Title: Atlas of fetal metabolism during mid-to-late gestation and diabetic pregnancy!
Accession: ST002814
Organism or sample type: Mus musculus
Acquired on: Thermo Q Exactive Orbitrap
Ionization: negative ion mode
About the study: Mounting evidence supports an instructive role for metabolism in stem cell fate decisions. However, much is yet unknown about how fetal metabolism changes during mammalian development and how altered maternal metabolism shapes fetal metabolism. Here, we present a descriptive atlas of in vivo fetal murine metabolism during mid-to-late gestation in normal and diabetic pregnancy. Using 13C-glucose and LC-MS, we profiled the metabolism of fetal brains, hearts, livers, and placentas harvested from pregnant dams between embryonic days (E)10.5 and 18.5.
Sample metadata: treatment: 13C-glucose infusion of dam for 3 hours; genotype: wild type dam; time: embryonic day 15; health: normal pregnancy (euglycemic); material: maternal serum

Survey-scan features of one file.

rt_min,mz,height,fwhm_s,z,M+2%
4.26,288.9847,3.9e5,31,-,-
4.26,250.0377,2.7e5,41,1,-
4.26,233.0825,1.3e5,25,-,-
4.26,279.0377,1.2e5,31,-,-
4.26,188.0596,9.3e4,28,-,-
4.26,142.0856,8.6e4,34,-,-
4.26,346.1174,7.8e4,28,-,-
4.26,409.1426,6.9e4,35,-,-
4.26,192.9966,6.9e4,41,-,-
4.26,239.0386,6.3e4,34,-,-
4.26,174.0392,6.1e4,44,-,-
4.26,481.1913,5.1e4,38,-,-
4.26,211.0072,4.1e4,28,-,-
4.26,178.0164,3.1e4,44,-,-
4.26,236.0843,2.9e4,31,-,-
4.26,117.0352,2.5e4,19,-,-
4.31,89.0110,4.5e5,9,-,-
4.31,92.0227,3.9e5,16,-,-
4.31,92.0566,3.8e5,37,-,-
4.31,92.0100,3.4e5,16,-,-
4.31,89.0352,3.3e5,19,-,-
4.31,387.0752,2.4e5,22,1,-
4.31,170.9953,2.1e5,128,-,-
4.31,71.0123,2.0e5,38,-,-
4.31,270.9743,1.8e5,31,-,-
4.31,226.0819,1.7e5,28,-,-
4.31,181.0255,1.4e5,63,-,-
4.31,130.0684,1.4e5,38,-,-
4.31,157.0114,1.3e5,28,-,-
4.31,192.0662,1.0e5,28,-,-
4.31,184.0599,9.6e4,149,-,-
4.31,291.9948,9.1e4,28,-,-
4.31,290.0917,7.4e4,19,-,-
4.31,413.1659,6.5e4,25,-,-
4.31,294.0977,6.3e4,19,-,-
4.31,110.0343,5.9e4,31,-,-
4.31,197.0302,5.9e4,41,-,-
4.31,328.0438,5.2e4,41,-,-
4.31,281.0346,5.1e4,16,-,-
4.31,161.0632,5.1e4,47,-,-
4.31,193.1410,4.7e4,32,-,-
4.31,283.1017,4.6e4,22,-,-
4.31,220.0810,4.4e4,19,-,-
4.31,154.9457,4.3e4,41,-,-
4.31,273.9842,3.9e4,25,-,-
4.31,223.0380,3.6e4,22,-,-
4.31,145.0125,3.5e4,47,-,-
4.31,154.0492,3.5e4,22,-,-
4.31,379.0991,3.4e4,19,-,-
4.31,366.9615,3.4e4,28,-,-
4.31,165.9960,3.2e4,150,-,-
4.31,167.0640,3.0e4,47,-,-
4.31,185.0552,2.8e4,50,-,-
4.31,194.0441,2.6e4,16,-,-
4.31,166.0285,2.4e4,47,-,-
4.36,89.0119,4.0e5,32,-,-
4.36,291.0881,3.2e5,19,1,-
4.36,358.1491,2.4e5,19,-,-
4.36,181.0160,1.6e5,22,-,-
4.36,374.1551,1.1e5,19,1,-
4.36,253.0372,1.0e5,22,-,-
4.36,90.0291,1.0e5,34,-,-
4.36,230.1132,1.0e5,31,-,-
4.36,219.0760,9.8e4,28,-,-
4.36,182.9710,9.5e4,40,-,-
4.36,130.0908,9.3e4,41,-,-
4.36,159.0282,8.4e4,28,-,-
4.36,229.0469,8.0e4,19,-,-
4.36,304.0511,7.7e4,22,-,-
4.36,215.0522,7.5e4,22,-,-
4.36,162.0213,7.2e4,28,-,-
4.36,174.0756,6.6e4,41,-,-
4.36,130.0898,5.9e4,44,-,-
4.36,386.0789,5.8e4,19,-,-
4.36,280.0813,5.7e4,16,-,-
4.36,387.1491,5.7e4,16,-,-
4.36,175.0596,5.1e4,60,-,-
4.36,146.0231,5.1e4,279,-,-
4.36,205.0895,4.5e4,31,-,-
4.36,130.0653,4.4e4,44,-,-
4.36,164.0337,4.3e4,38,-,-
4.36,130.1062,4.3e4,22,-,-
4.36,78.9939,4.3e4,31,-,-
4.36,289.9844,4.2e4,25,-,-
4.36,215.0912,4.1e4,34,-,-
4.36,155.0446,4.1e4,22,-,-
4.36,192.0320,4.0e4,22,-,-
4.36,300.1092,4.0e4,25,-,-
4.36,199.0904,3.3e4,19,-,-
4.36,170.0781,3.2e4,22,-,-
4.36,323.0635,2.8e4,15,-,-
4.36,166.0601,2.8e4,50,-,-
4.36,187.0596,2.3e4,25,-,-
4.42,324.1648,2.8e5,19,1,-
4.42,172.9563,2.3e5,34,-,-
4.42,207.0760,2.1e5,22,-,-
4.42,182.9876,1.2e5,31,-,-
4.42,118.0493,6.2e4,28,-,-
4.42,170.0999,5.4e4,37,-,-
4.42,89.0404,4.6e4,34,-,-
4.42,297.0442,4.4e4,25,-,-
4.42,144.0438,4.2e4,19,-,-
4.42,390.0856,4.2e4,19,-,-
4.42,154.0605,3.8e4,22,-,-
4.42,142.9944,3.6e4,22,-,-
4.42,175.0167,3.3e4,40,-,-
4.42,271.0479,3.1e4,16,-,-
4.42,94.9688,2.8e4,116,-,-
4.42,343.0618,2.7e4,31,-,-
4.42,180.0651,2.7e4,56,-,-
4.42,158.1252,2.5e4,140,-,-
4.47,161.0438,2.0e5,35,-,-
4.47,158.1169,1.9e5,32,-,-
4.47,336.0709,1.8e5,57,-,-
4.47,372.1031,1.5e5,13,-,-
4.47,182.9902,1.5e5,97,-,-
4.47,130.0804,1.0e5,22,-,-
4.47,197.0206,9.8e4,19,-,-
4.47,270.1007,9.2e4,22,-,-
4.47,301.9991,8.8e4,9,-,-
4.47,224.0209,8.7e4,41,-,-
4.47,322.1127,8.0e4,12,-,-
4.47,375.0208,7.9e4,25,-,-
4.47,144.9738,7.8e4,59,-,-
4.47,193.0997,6.9e4,25,-,-
4.47,169.0160,5.7e4,12,-,-
4.47,238.1072,5.7e4,252,-,-
4.47,253.0917,5.3e4,19,-,-
4.47,396.0696,5.2e4,13,-,-
4.47,315.0544,4.8e4,25,-,-
4.47,184.9870,4.8e4,93,-,-
4.47,217.0509,4.7e4,22,-,-
4.47,363.1757,4.6e4,22,-,-
4.47,151.0054,4.2e4,19,-,-
4.47,148.0058,3.9e4,15,-,-
4.47,220.1177,3.8e4,37,-,-
4.47,94.9891,3.6e4,197,-,-
4.47,245.1017,3.2e4,34,-,-
4.47,286.0897,2.9e4,19,-,-
4.47,393.0706,2.9e4,28,-,-
4.47,225.0866,2.7e4,37,-,-
4.47,110.0231,2.7e4,89,-,-
4.52,160.0962,2.1e5,32,-,-
4.52,264.1077,1.9e5,35,-,-
4.52,130.1017,1.8e5,32,-,-
4.52,217.0815,1.5e5,37,-,-
4.52,348.0895,8.1e4,28,-,-
4.52,131.0437,5.5e4,25,-,-
4.52,130.0786,3.9e4,25,-,-
4.52,184.0965,3.8e4,37,-,-
4.52,236.0763,3.7e4,28,-,-
4.57,202.1070,2.1e5,41,-,-
4.57,308.0720,1.6e5,25,-,-
4.57,130.1246,1.5e5,28,-,-
4.57,183.0278,1.3e5,80,-,-
4.57,130.0810,9.8e4,37,-,-
4.57,310.0952,7.3e4,37,-,-
4.57,200.1025,6.7e4,34,-,-
4.57,131.0827,5.0e4,41,-,-
4.57,181.0353,4.7e4,31,-,-
4.57,218.0849,4.6e4,31,-,-
4.57,334.0433,3.3e4,31,-,-
4.57,95.0035,3.0e4,134,-,-
4.62,256.0662,1.1e5,28,-,-
4.62,220.0915,6.0e4,28,-,-
4.62,130.0922,4.1e4,37,-,-
4.62,259.0673,4.1e4,19,-,-
4.62,213.0114,4.0e4,19,-,-
4.62,220.0073,3.0e4,16,-,-
4.67,273.0751,1.9e5,31,-,-
4.67,179.0656,9.8e4,22,-,-
4.67,300.1188,7.5e4,28,-,-
4.67,278.1234,5.9e4,40,-,-
4.67,101.9792,5.2e4,19,-,-
4.67,200.0510,4.9e4,16,-,-
4.67,124.9824,4.8e4,16,-,-
4.67,251.0307,4.7e4,16,-,-
4.67,236.0512,4.5e4,19,-,-
4.67,123.9871,3.6e4,22,-,-
4.67,328.0981,3.6e4,13,-,-
4.67,280.0766,3.4e4,13,-,-
4.67,150.0156,3.4e4,25,-,-
4.67,339.9256,2.7e4,25,-,-
4.67,253.0852,2.6e4,34,-,-
4.67,313.0332,2.4e4,16,-,-
4.67,164.9535,2.3e4,124,-,-
4.67,130.0943,2.1e4,40,-,-
4.73,115.0019,8.6e4,40,-,-
4.73,157.0149,7.0e4,28,-,-
4.73,91.0214,7.0e4,47,-,-
4.73,201.1117,5.1e4,46,-,-
4.73,134.0806,3.4e4,34,-,-
4.73,158.0182,3.4e4,21,-,-
4.73,253.0771,3.3e4,18,-,-
4.73,272.0489,3.1e4,16,-,-
4.73,341.1187,2.7e4,21,-,-
4.73,373.0905,2.3e4,16,-,-
4.73,138.9859,1.9e4,28,-,-
4.73,311.0986,1.6e4,13,-,-
4.78,250.0669,4.2e5,21,1,20
